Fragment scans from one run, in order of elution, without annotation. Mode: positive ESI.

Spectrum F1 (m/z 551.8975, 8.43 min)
447.297 [45]
389.251 [41]
331.203 [29]
184.072 [100]

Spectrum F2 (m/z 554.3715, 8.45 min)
554.371 [100]
552.396 [4]
505.337 [4]
447.294 [4]
389.250 [4]
369.333 [3]
313.205 [3]
184.076 [5]
175.132 [3]

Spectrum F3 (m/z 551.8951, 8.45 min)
505.327 [42]
447.289 [32]
389.250 [54]
369.334 [74]
313.201 [38]
184.073 [100]
117.089 [31]

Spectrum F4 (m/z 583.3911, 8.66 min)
583.395 [100]
580.369 [3]
558.014 [6]
467.377 [4]
456.374 [3]
455.371 [6]
447.290 [4]
389.249 [4]
313.272 [3]
117.092 [4]

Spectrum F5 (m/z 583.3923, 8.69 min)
583.394 [100]
563.375 [4]
558.019 [4]
505.335 [4]
447.294 [4]
390.257 [3]
389.253 [8]
331.213 [2]
233.176 [3]
117.089 [3]

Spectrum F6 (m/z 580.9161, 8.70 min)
447.292 [100]
157.101 [36]
117.099 [38]

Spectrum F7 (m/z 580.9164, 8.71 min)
447.289 [57]
389.251 [70]
117.091 [100]

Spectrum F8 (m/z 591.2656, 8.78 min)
591.262 [100]
533.252 [3]
532.247 [9]
531.236 [9]
487.251 [2]

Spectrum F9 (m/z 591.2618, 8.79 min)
591.262 [100]
534.256 [4]
533.254 [7]
532.244 [7]
531.238 [8]
493.382 [2]
487.248 [5]
474.245 [2]
473.241 [3]

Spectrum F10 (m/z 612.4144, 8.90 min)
612.416 [100]
506.343 [2]
505.333 [4]
491.375 [5]
447.294 [4]
389.249 [3]
186.125 [2]
175.135 [2]
173.117 [2]
117.091 [2]

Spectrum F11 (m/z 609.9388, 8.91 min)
505.339 [62]
447.292 [100]
389.253 [88]
175.135 [56]
117.091 [56]

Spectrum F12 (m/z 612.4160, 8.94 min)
612.417 [100]
505.335 [4]
491.376 [5]
109.102 [3]

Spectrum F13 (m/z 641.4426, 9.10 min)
641.436 [100]
563.375 [5]
447.287 [3]
429.285 [3]
389.258 [4]
331.209 [2]
175.138 [4]

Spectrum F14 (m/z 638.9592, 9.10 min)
621.427 [80]
561.372 [87]
513.350 [73]
506.344 [68]
505.330 [100]
448.296 [97]
447.292 [89]
389.255 [96]
157.104 [84]
117.091 [69]

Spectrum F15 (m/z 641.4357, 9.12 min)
641.435 [100]
621.426 [2]
563.379 [2]
505.336 [4]
447.290 [5]
389.249 [5]
371.240 [2]
186.126 [2]
117.091 [3]

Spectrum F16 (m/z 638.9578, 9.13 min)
621.441 [74]
563.370 [75]
505.348 [95]
447.294 [100]
389.252 [79]
175.132 [76]
117.091 [90]

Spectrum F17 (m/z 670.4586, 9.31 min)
670.457 [100]
622.032 [7]
543.371 [3]
505.334 [4]
447.299 [4]
389.250 [5]
337.107 [10]
325.107 [6]
305.077 [3]
117.093 [4]

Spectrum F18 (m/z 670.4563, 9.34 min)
670.457 [100]
622.032 [7]
505.339 [4]
447.297 [4]
389.247 [4]
371.239 [3]
338.113 [4]
337.105 [6]
331.210 [2]
325.105 [3]

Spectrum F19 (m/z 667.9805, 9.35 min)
665.432 [47]
665.097 [35]
622.035 [100]
621.423 [28]
505.334 [48]
447.290 [28]
371.244 [30]
325.107 [31]
203.051 [27]
117.091 [49]

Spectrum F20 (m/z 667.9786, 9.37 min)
664.764 [42]
622.025 [100]
505.350 [47]
389.230 [33]
175.132 [50]
117.090 [42]

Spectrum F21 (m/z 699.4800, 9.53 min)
699.478 [100]
621.411 [3]
563.375 [5]
505.332 [3]
447.294 [5]
389.252 [5]
262.252 [6]
186.123 [3]
184.072 [5]
117.092 [3]

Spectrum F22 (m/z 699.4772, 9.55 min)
699.478 [100]
621.422 [3]
563.380 [3]
505.341 [4]
447.296 [3]
389.247 [4]
331.213 [2]
203.050 [2]
184.073 [8]
117.091 [5]

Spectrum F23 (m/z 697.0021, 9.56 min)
695.471 [46]
694.467 [67]
693.461 [45]
621.420 [86]
563.375 [100]
447.289 [44]
260.243 [60]
255.153 [48]
184.074 [72]
157.119 [55]

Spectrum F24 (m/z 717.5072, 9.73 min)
715.481 [23]
714.480 [23]
621.426 [21]
576.509 [34]
575.506 [100]
563.380 [27]
505.336 [35]
447.293 [33]
175.133 [29]
117.091 [24]

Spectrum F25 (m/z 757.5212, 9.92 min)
757.522 [100]
621.415 [3]
563.379 [3]
505.328 [4]
447.291 [4]
389.254 [3]
337.272 [3]
185.076 [4]
184.073 [40]
117.090 [3]

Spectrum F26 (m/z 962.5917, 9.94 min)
962.593 [100]
684.363 [2]
683.363 [7]
682.348 [2]
681.347 [5]
337.274 [1]

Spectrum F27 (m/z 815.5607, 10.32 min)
815.564 [100]
813.516 [26]
795.547 [4]
736.010 [3]
621.417 [2]
563.374 [3]
505.339 [4]
447.292 [3]
186.123 [4]
184.073 [6]

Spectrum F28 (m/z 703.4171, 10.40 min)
703.420 [100]
561.469 [5]
560.476 [33]
559.474 [29]
365.108 [8]
337.270 [13]
208.911 [5]
203.054 [18]
117.090 [6]
85.102 [5]

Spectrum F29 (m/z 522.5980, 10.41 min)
522.599 [100]
270.321 [4]

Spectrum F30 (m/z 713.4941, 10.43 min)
713.493 [100]
711.435 [6]
655.483 [5]
654.767 [8]
654.427 [8]
377.084 [8]
144.084 [6]
141.161 [8]
89.061 [6]

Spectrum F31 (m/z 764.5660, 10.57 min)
764.565 [100]
761.507 [2]
482.307 [1]
190.908 [1]
184.075 [4]

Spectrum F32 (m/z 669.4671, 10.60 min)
669.468 [100]
667.406 [4]
573.483 [6]
117.093 [4]

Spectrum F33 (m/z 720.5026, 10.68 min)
720.503 [100]
718.439 [7]
717.440 [8]
595.476 [4]
203.052 [8]
133.084 [5]

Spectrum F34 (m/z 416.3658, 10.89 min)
416.365 [27]
205.127 [4]
191.106 [16]
177.093 [6]
164.081 [3]
163.077 [2]
152.079 [8]
151.075 [100]
150.067 [12]
123.081 [2]

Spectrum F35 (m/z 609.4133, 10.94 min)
609.413 [100]
606.428 [4]
563.379 [5]
505.341 [3]
400.268 [3]
351.226 [4]
203.052 [4]

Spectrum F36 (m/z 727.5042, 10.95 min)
727.504 [100]
585.488 [4]
272.196 [4]
141.165 [7]
133.085 [4]

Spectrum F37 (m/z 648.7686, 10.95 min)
649.102 [100]
648.767 [97]

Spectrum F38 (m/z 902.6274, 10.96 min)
902.626 [100]
823.069 [4]
795.554 [3]
762.502 [4]
737.492 [7]
736.492 [7]
679.461 [5]
447.292 [4]
186.124 [4]
164.008 [5]

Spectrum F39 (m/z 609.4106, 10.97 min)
609.411 [100]
468.305 [2]
447.291 [4]
389.245 [3]
371.244 [3]
203.054 [3]
133.086 [2]

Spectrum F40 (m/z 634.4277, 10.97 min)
634.427 [80]
632.447 [100]
365.106 [6]
272.186 [5]
177.111 [5]

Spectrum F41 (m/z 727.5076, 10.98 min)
727.509 [100]
313.271 [12]

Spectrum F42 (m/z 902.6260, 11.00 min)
902.626 [100]
823.073 [3]
737.498 [5]
736.500 [7]
693.448 [3]
679.461 [4]
621.422 [3]
563.381 [3]
175.133 [3]
164.010 [4]

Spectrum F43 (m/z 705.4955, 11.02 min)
705.498 [100]
702.794 [6]
649.102 [5]
203.049 [9]
199.090 [4]
190.903 [7]

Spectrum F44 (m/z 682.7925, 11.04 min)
682.792 [100]
680.455 [7]
679.443 [12]
177.109 [8]
148.012 [6]
141.163 [8]

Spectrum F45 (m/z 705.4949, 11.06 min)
705.497 [100]
703.126 [7]
702.471 [6]
653.439 [4]
203.054 [18]
190.903 [8]

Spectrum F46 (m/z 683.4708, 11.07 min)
683.475 [100]
431.268 [4]
190.901 [4]
141.164 [4]
133.085 [6]

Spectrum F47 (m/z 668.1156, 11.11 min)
668.113 [100]
629.380 [6]

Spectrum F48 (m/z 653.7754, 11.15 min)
653.774 [100]
337.104 [6]

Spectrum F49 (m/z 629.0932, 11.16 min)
629.097 [100]
621.422 [5]
563.383 [4]
505.333 [2]
467.309 [3]
447.296 [6]
409.264 [5]
380.249 [3]
379.240 [2]

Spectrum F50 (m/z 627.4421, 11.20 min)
625.414 [19]
625.086 [38]
625.036 [22]
624.755 [67]
624.425 [89]
624.081 [62]
624.038 [100]
622.426 [13]
621.420 [22]
447.297 [15]

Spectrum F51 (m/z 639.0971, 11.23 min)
639.099 [77]
637.483 [100]

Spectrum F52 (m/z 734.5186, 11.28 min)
734.518 [100]
732.496 [16]
732.161 [42]
731.825 [77]
731.493 [55]
693.450 [10]
599.508 [37]
595.474 [17]
573.493 [18]
164.006 [18]

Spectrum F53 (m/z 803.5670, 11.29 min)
803.567 [100]
800.192 [1]
746.162 [1]
637.481 [2]
526.347 [2]
525.340 [4]
520.301 [4]
519.294 [11]
341.308 [1]
335.256 [1]

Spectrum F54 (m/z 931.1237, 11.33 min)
931.124 [100]
823.554 [8]
763.509 [15]
762.505 [31]
719.447 [7]
649.410 [7]
621.489 [7]
599.504 [8]
164.005 [8]
87.043 [7]

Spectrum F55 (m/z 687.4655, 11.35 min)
687.463 [100]
685.631 [7]
685.429 [9]
684.431 [8]
284.813 [6]
117.089 [7]

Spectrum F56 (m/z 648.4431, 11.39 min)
648.441 [100]
621.424 [4]
467.318 [3]
438.281 [3]
409.267 [6]
389.253 [5]
380.248 [3]
371.242 [3]
337.107 [3]

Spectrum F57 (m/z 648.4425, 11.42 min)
648.443 [100]
563.374 [2]
525.349 [3]
505.331 [2]
447.295 [4]
438.297 [2]
409.272 [3]
389.259 [2]
380.246 [3]
117.091 [2]

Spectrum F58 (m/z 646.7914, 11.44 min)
644.772 [34]
644.447 [38]
644.109 [45]
643.772 [100]
643.435 [81]
563.375 [26]
505.334 [27]
467.311 [21]
447.293 [34]
438.286 [35]

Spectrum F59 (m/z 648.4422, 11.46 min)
648.442 [100]
621.418 [3]
563.377 [4]
505.334 [2]
447.291 [3]
438.292 [4]
409.266 [3]
389.254 [4]
380.744 [2]
351.225 [3]

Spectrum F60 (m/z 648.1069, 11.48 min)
648.107 [100]
646.468 [2]
563.374 [3]
505.333 [3]
496.330 [2]
467.312 [3]
447.294 [4]
438.288 [2]
409.269 [3]
389.249 [2]

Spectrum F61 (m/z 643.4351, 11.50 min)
643.437 [100]
621.418 [18]
563.371 [20]
505.329 [16]
467.308 [25]
447.290 [19]
438.284 [21]
409.268 [20]
389.251 [26]
186.122 [18]

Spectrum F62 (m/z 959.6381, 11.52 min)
959.641 [100]
881.577 [5]
765.491 [5]
737.504 [5]
679.461 [5]
649.415 [9]
591.368 [6]
475.289 [6]
117.093 [5]

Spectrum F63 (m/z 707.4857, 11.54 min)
705.463 [2]
642.507 [2]
641.498 [8]
640.501 [44]
639.497 [100]
325.217 [1]
203.052 [1]
141.163 [2]
90.977 [3]
89.062 [1]

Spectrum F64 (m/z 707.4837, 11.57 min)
707.483 [11]
705.472 [1]
642.507 [1]
641.503 [8]
640.501 [46]
640.385 [2]
639.499 [100]
325.208 [3]
175.125 [2]
90.977 [3]

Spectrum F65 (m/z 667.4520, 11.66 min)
667.454 [100]
664.189 [4]
649.413 [4]
613.485 [4]
505.338 [3]
467.306 [6]
447.295 [4]
438.288 [5]
409.272 [4]
117.091 [4]

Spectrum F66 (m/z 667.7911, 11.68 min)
667.790 [100]
664.183 [3]
651.769 [3]
563.375 [3]
496.324 [2]
467.311 [3]
447.296 [3]
438.287 [2]
115.077 [2]
87.045 [2]

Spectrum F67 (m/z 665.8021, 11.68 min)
664.183 [23]
663.788 [27]
663.449 [47]
663.116 [100]
662.790 [90]
447.295 [26]
438.780 [21]
438.287 [27]
423.264 [23]
389.249 [30]

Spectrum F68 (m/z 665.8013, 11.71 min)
664.180 [18]
664.121 [16]
663.791 [30]
663.454 [69]
663.119 [83]
662.785 [100]
621.429 [16]
496.334 [17]
447.293 [23]
380.248 [16]

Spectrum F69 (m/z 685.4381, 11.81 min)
685.438 [100]

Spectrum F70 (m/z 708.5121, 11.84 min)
664.459 [46]
663.455 [81]
608.395 [41]
607.393 [100]
553.337 [11]
552.334 [39]
551.329 [82]
496.273 [25]
495.267 [57]
439.201 [11]

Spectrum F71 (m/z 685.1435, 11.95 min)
683.136 [51]
682.798 [58]
682.464 [100]
682.130 [100]
671.120 [34]
670.777 [31]
615.498 [39]
563.380 [31]
447.291 [36]
409.270 [36]

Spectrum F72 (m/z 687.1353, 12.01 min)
687.138 [100]
685.440 [7]
621.422 [4]
617.503 [14]
616.503 [46]
615.500 [43]
563.377 [3]
467.809 [4]
447.292 [5]
409.270 [5]

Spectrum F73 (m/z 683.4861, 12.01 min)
679.474 [3]
617.507 [7]
616.502 [47]
615.497 [100]
563.382 [3]
467.306 [5]
447.296 [4]
438.288 [3]
409.264 [2]
117.089 [2]

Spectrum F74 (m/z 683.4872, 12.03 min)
679.457 [4]
617.507 [9]
616.504 [47]
615.499 [100]
563.376 [3]
467.814 [4]
447.297 [3]
438.289 [4]
409.267 [3]
90.977 [3]

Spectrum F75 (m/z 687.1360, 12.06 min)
687.137 [100]
685.440 [6]
621.422 [4]
616.505 [5]
615.500 [4]
467.309 [3]
447.293 [3]
438.292 [5]
409.272 [2]
389.256 [3]

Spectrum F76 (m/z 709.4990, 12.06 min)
706.799 [5]
706.473 [7]
705.805 [7]
687.474 [8]
687.141 [14]
686.804 [11]
643.521 [13]
642.519 [47]
641.514 [100]
573.487 [4]

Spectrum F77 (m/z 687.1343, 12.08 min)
687.137 [100]
685.436 [7]
679.466 [4]
617.507 [5]
616.501 [15]
615.497 [10]
563.379 [3]
467.310 [5]
447.293 [4]
409.267 [3]

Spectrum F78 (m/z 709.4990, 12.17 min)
707.151 [4]
706.815 [13]
706.473 [20]
706.139 [26]
705.805 [20]
690.464 [3]
643.514 [7]
642.515 [47]
641.514 [100]
90.977 [4]

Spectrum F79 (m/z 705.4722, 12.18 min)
705.467 [47]
702.132 [4]
642.517 [18]
642.415 [3]
641.514 [100]
568.365 [3]
533.322 [4]
510.323 [3]
475.294 [4]
452.289 [4]

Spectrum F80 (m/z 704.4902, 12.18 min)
702.151 [11]
701.804 [14]
701.477 [14]
690.462 [9]
649.414 [8]
642.512 [14]
641.517 [100]
475.297 [6]
452.279 [6]
417.241 [6]

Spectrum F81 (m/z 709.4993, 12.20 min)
707.480 [12]
707.153 [20]
706.812 [47]
706.478 [84]
706.142 [100]
705.799 [62]
690.802 [6]
643.521 [9]
642.516 [37]
641.516 [85]

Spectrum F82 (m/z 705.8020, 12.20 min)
705.800 [100]
690.789 [5]
642.510 [9]
641.513 [30]
510.828 [5]
510.321 [7]
481.315 [7]
452.793 [5]
452.282 [5]
423.265 [5]

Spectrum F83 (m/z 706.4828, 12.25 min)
706.482 [100]
704.504 [23]
690.474 [8]
642.517 [19]
641.513 [37]
621.418 [5]
438.791 [5]
409.272 [5]
389.250 [5]
331.210 [7]

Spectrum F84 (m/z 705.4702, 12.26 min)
705.465 [100]
702.484 [11]
702.146 [16]
701.817 [21]
642.516 [19]
641.514 [68]
641.462 [15]
481.310 [11]
452.280 [10]
438.287 [14]

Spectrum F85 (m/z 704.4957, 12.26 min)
704.503 [93]
702.482 [17]
702.150 [55]
701.812 [71]
701.478 [23]
690.469 [19]
641.514 [100]
591.370 [15]
496.329 [16]
467.316 [26]

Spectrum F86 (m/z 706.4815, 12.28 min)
706.485 [100]
704.502 [16]
643.513 [4]
642.519 [18]
641.515 [80]
621.415 [4]
505.338 [4]
467.312 [4]
447.287 [4]
438.285 [7]

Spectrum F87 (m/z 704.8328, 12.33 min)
702.477 [35]
702.137 [67]
701.813 [100]
701.468 [36]
554.381 [22]
467.309 [31]
447.300 [32]
380.246 [24]
371.240 [23]
117.089 [25]

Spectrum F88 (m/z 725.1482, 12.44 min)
725.150 [100]
709.461 [7]
706.817 [11]
706.481 [15]
706.158 [11]
685.439 [10]
481.292 [7]
226.951 [6]
200.123 [6]
148.999 [6]

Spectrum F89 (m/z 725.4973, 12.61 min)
725.497 [100]
709.814 [4]
685.429 [5]
655.522 [4]
621.417 [6]
423.268 [5]
409.774 [4]
380.241 [4]

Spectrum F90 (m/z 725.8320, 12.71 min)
725.832 [100]
685.440 [3]
554.375 [3]
525.357 [3]
496.831 [3]
496.330 [4]
467.307 [3]
438.294 [5]
409.268 [4]
389.252 [3]

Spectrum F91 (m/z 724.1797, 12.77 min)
721.506 [59]
721.161 [100]
720.828 [58]
525.351 [50]
505.339 [36]
496.326 [30]
467.314 [34]
447.289 [27]
438.288 [32]
409.264 [27]

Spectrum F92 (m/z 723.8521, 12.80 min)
721.826 [54]
721.493 [87]
721.164 [87]
720.825 [100]
612.412 [31]
583.891 [36]
554.369 [35]
496.837 [46]

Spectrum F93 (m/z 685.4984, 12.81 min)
619.521 [14]
618.514 [35]
618.435 [4]
617.512 [100]
339.287 [4]
90.978 [6]

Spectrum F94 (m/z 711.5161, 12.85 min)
711.513 [13]
645.534 [10]
644.531 [49]
643.530 [100]
90.977 [4]

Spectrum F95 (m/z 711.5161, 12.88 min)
711.510 [10]
646.540 [2]
645.538 [11]
645.466 [2]
644.533 [45]
643.530 [100]
643.438 [3]
341.304 [2]
337.277 [2]
90.980 [3]

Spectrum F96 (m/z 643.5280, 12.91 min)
643.530 [100]
641.429 [6]
640.917 [6]
640.425 [5]

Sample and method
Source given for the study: food metagenome
Mass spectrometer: maXis
Setting: food
Food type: Eggplant_raw
Extract: ethanol
Method: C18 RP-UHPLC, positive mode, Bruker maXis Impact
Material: eggplant
Data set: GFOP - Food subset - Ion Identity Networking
